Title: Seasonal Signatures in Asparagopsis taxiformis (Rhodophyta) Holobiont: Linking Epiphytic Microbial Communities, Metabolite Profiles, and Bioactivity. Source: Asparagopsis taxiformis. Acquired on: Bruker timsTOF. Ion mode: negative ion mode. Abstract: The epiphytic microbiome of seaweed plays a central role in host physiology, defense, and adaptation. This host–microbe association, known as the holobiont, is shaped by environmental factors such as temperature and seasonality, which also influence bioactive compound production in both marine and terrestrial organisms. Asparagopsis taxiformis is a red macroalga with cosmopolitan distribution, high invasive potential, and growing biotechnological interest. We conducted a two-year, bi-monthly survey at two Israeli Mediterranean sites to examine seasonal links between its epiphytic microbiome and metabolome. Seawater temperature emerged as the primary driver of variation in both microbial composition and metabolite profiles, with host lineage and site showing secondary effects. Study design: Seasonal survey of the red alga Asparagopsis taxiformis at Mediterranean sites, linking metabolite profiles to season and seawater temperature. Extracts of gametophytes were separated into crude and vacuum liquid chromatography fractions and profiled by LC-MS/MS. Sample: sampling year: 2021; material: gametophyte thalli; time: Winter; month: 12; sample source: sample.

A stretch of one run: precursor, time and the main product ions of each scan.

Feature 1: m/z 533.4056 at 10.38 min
#mz | RA
126.9038 | 0.021
219.0907 | 0.035
290.9015 | 0.028
457.3570 | 0.023
473.3860 | 1.000
473.7795 | 0.025
474.3897 | 0.462
475.3889 | 0.060

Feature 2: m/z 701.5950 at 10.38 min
#mz | RA
312.2913 | 0.214
313.2946 | 0.086
476.2798 | 0.037
516.2733 | 0.052
641.5739 | 1.000
642.5765 | 0.480
643.5754 | 0.130
644.5719 | 0.041

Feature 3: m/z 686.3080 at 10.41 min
#mz | RA
312.2907 | 0.262
496.2730 | 0.167
641.5733 | 1.000
642.5751 | 0.254

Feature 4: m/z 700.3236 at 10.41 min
#mz | RA
116.9266 | 0.052
284.9960 | 0.053
312.2914 | 0.245
313.2934 | 0.048
367.3616 | 0.053
456.2693 | 0.195
476.2818 | 0.059
641.5732 | 1.000
642.5759 | 0.521

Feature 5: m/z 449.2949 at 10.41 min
#mz | RA
363.1816 | 1.000
364.1880 | 0.712
433.2633 | 0.663
434.2646 | 0.434
435.2657 | 0.114

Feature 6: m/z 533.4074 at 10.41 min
#mz | RA
126.9061 | 0.027
219.0889 | 0.019
457.3537 | 0.039
473.3857 | 1.000
474.3860 | 0.406
475.3823 | 0.090
533.4034 | 0.071

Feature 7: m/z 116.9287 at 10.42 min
#mz | RA
100.9253 | 0.541
116.9283 | 1.000

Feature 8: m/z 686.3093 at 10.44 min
#mz | RA
312.2909 | 0.181
313.2811 | 0.083
497.2817 | 0.089
641.5717 | 1.000
642.5772 | 0.272

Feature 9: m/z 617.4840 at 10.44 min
#mz | RA
363.1849 | 1.000
363.4052 | 0.101
364.1856 | 0.305
365.1851 | 0.110
446.9296 | 0.089
531.3721 | 0.920
532.3718 | 0.312
601.4510 | 0.944
602.4550 | 0.608
617.4816 | 0.451

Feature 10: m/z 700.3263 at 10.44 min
#mz | RA
312.2907 | 0.346
313.2962 | 0.112
456.2688 | 0.035
476.2737 | 0.047
560.2687 | 0.041
562.9291 | 0.035
641.5732 | 1.000
641.6120 | 0.043
642.5745 | 0.263

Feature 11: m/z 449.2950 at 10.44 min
#mz | RA
363.1853 | 1.000
364.1894 | 0.326
365.1863 | 0.094
433.2635 | 0.662
434.2644 | 0.195

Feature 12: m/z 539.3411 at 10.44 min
#mz | RA
388.2810 | 0.055
443.3547 | 1.000
444.3564 | 0.439

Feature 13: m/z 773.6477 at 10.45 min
#mz | RA
126.9052 | 0.099
443.3529 | 1.000
444.3567 | 0.212
737.3533 | 0.026

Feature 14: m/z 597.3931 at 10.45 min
#mz | RA
532.3778 | 0.199
533.3494 | 1.000
534.3560 | 0.697
535.3606 | 0.141
536.3488 | 0.112
561.4471 | 0.150

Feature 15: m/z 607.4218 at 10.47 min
#mz | RA
443.3549 | 1.000

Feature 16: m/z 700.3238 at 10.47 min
#mz | RA
312.2914 | 0.453
313.2950 | 0.080
436.2625 | 0.073
456.2726 | 0.063
496.2858 | 0.115
516.2903 | 0.066
641.5734 | 1.000
642.5761 | 0.454

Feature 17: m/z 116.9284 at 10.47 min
#mz | RA
100.9261 | 0.501
116.9285 | 1.000

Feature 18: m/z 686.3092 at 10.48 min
#mz | RA
242.9839 | 0.152
312.2928 | 0.289
313.2980 | 0.136
516.2864 | 0.133
641.5742 | 1.000
642.5653 | 0.314

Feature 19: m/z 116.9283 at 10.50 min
#mz | RA
100.9267 | 0.474
116.9289 | 1.000

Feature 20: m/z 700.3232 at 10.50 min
#mz | RA
270.2288 | 0.054
281.1780 | 0.046
312.2919 | 0.381
313.2943 | 0.116
367.3604 | 0.060
369.3041 | 0.050
374.2842 | 0.042
456.2709 | 0.058
476.2784 | 0.070
516.2883 | 0.071
641.5734 | 1.000
642.5746 | 0.432

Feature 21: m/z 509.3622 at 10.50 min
#mz | RA
509.2580 | 1.000

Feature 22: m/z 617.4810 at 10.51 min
#mz | RA
363.1848 | 1.000
364.1874 | 0.135
365.1914 | 0.053
381.1785 | 0.057
531.3729 | 0.359
532.3751 | 0.231
533.3647 | 0.062
572.4552 | 0.054
601.4530 | 0.549
602.4518 | 0.287
603.4645 | 0.064
617.4820 | 0.279

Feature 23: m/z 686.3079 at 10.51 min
#mz | RA
641.3638 | 0.091
641.5728 | 1.000
642.5516 | 0.078
642.5737 | 0.265

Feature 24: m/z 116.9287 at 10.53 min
#mz | RA
100.9258 | 0.749
116.9291 | 1.000

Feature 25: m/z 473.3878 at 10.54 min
#mz | RA
137.0971 | 0.091
143.1091 | 0.078
219.0871 | 0.157
387.2788 | 0.070
412.2621 | 0.049
457.3471 | 0.083
458.3429 | 0.074
473.3835 | 1.000

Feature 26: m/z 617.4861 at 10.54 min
#mz | RA
285.2052 | 0.102
363.1866 | 1.000
364.1854 | 0.369
365.1804 | 0.110
531.3720 | 0.959
532.3725 | 0.231
533.3730 | 0.218
601.4486 | 0.806
602.4536 | 0.507
603.4482 | 0.138
617.4858 | 0.529

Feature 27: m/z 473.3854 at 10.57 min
#mz | RA
143.1056 | 0.086
387.2771 | 0.062
457.3567 | 0.106
458.3553 | 0.063
473.3881 | 1.000

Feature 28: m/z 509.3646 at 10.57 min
#mz | RA
363.1830 | 1.000

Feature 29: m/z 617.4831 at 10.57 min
#mz | RA
363.1853 | 0.813
364.1891 | 0.140
365.1830 | 0.125
531.3747 | 0.864
532.3756 | 0.324
533.3734 | 0.159
601.4524 | 1.000
602.4550 | 0.563
603.4520 | 0.129
617.4843 | 0.269

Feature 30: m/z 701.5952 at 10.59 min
#mz | RA
227.2020 | 0.038
312.2781 | 0.066
312.2914 | 0.136
313.2947 | 0.035
376.2874 | 0.030
641.5727 | 1.000
642.5779 | 0.536
643.5693 | 0.132

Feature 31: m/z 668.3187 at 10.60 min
#mz | RA
116.9283 | 1.000
339.3270 | 0.770
458.2777 | 0.281
533.3560 | 0.511

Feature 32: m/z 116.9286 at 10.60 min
#mz | RA
100.9255 | 0.408
116.9281 | 1.000

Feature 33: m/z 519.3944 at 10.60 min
#mz | RA
126.9054 | 0.061
457.3588 | 0.076
460.3305 | 0.061
473.3875 | 1.000
474.3903 | 0.510
475.3830 | 0.130
517.3588 | 0.063

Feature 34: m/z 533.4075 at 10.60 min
#mz | RA
126.9030 | 0.016
387.2809 | 0.014
454.1617 | 0.013
473.3852 | 1.000
473.4226 | 0.021
474.3900 | 0.383
475.3866 | 0.104
533.4003 | 0.062

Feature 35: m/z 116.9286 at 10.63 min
#mz | RA
100.9260 | 0.234
116.9285 | 1.000

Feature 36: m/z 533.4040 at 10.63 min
#mz | RA
219.0890 | 0.016
312.2931 | 0.013
387.2619 | 0.018
387.2758 | 0.017
473.3863 | 1.000
474.3887 | 0.352
475.3885 | 0.087
533.4009 | 0.088

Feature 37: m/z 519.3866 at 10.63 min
#mz | RA
459.3293 | 0.098
473.3864 | 1.000
474.3897 | 0.332
475.3872 | 0.044
519.3877 | 0.172

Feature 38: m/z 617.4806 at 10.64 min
#mz | RA
283.2639 | 0.082
363.1845 | 0.711
364.1877 | 0.211
365.1743 | 0.097
516.2241 | 0.074
531.3745 | 1.000
532.3739 | 0.321
570.5142 | 0.076
601.4526 | 0.787
602.4531 | 0.263
603.4495 | 0.090
617.4818 | 0.332

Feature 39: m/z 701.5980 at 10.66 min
#mz | RA
126.9068 | 0.023
221.0533 | 0.030
227.2029 | 0.032
312.2922 | 0.061
313.2991 | 0.032
641.5324 | 0.026
641.5745 | 1.000
642.5778 | 0.476
643.5786 | 0.057

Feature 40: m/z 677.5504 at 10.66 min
#mz | RA
126.9049 | 1.000
